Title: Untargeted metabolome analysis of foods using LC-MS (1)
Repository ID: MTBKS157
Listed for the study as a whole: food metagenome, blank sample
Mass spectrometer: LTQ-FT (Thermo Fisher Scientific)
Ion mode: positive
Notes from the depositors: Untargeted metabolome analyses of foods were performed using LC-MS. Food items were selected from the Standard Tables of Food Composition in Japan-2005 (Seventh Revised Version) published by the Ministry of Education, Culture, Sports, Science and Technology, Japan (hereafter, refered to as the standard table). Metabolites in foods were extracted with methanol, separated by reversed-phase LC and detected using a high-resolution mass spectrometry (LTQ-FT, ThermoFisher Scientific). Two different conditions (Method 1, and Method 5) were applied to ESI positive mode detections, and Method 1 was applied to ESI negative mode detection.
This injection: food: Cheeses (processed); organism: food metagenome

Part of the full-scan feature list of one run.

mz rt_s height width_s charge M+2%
804.490 5380 9.7e4 42 1 12
271.227 5380 1.7e4 26 - -
440.358 5384 2.2e4 26 - -
751.549 5384 1.9e4 330 - -
572.298 5389 1.7e4 50 - -
1460.072 5393 1.8e4 96 - -
760.446 5401 6.5e4 41 1 10
396.333 5405 1.7e4 27 - -
634.427 5409 1.9e4 23 2 -
480.309 5416 1.0e5 51 1 -
612.415 5420 2.0e4 48 2 -
750.546 5432 3.7e4 356 - -
263.237 5432 2.3e4 29 - -
843.093 5432 2.0e4 195 - -
962.241 5432 1.8e4 183 - -
281.248 5436 2.3e5 29 1 -
322.274 5436 8.0e4 29 1 -
672.412 5436 4.0e4 47 1 -
770.572 5436 1.7e4 240 - -
690.521 5440 4.7e4 21 - -
790.562 5444 1.7e4 285 - -
760.525 5449 3.4e4 167 - -
590.399 5449 2.1e4 42 2 -
1460.082 5456 3.3e4 32 - -
628.385 5456 2.7e4 46 1 -
1118.754 5460 2.9e4 37 1 -
299.258 5463 7.9e4 89 1 -
568.388 5463 4.1e4 37 2 -
1074.718 5478 4.9e4 36 1 -
546.374 5478 4.6e4 39 2 -
269.247 5478 2.5e4 31 - -
255.232 5499 1.7e5 26 1 -
1030.690 5499 9.4e4 40 1 19
524.362 5499 4.4e4 37 2 -
273.242 5503 2.9e5 26 1 -
296.259 5503 4.2e4 30 1 -
1460.058 5503 4.1e4 26 - -
522.249 5503 2.4e4 30 - -
536.265 5503 2.3e4 20 - -
1417.093 5503 1.9e4 79 - -
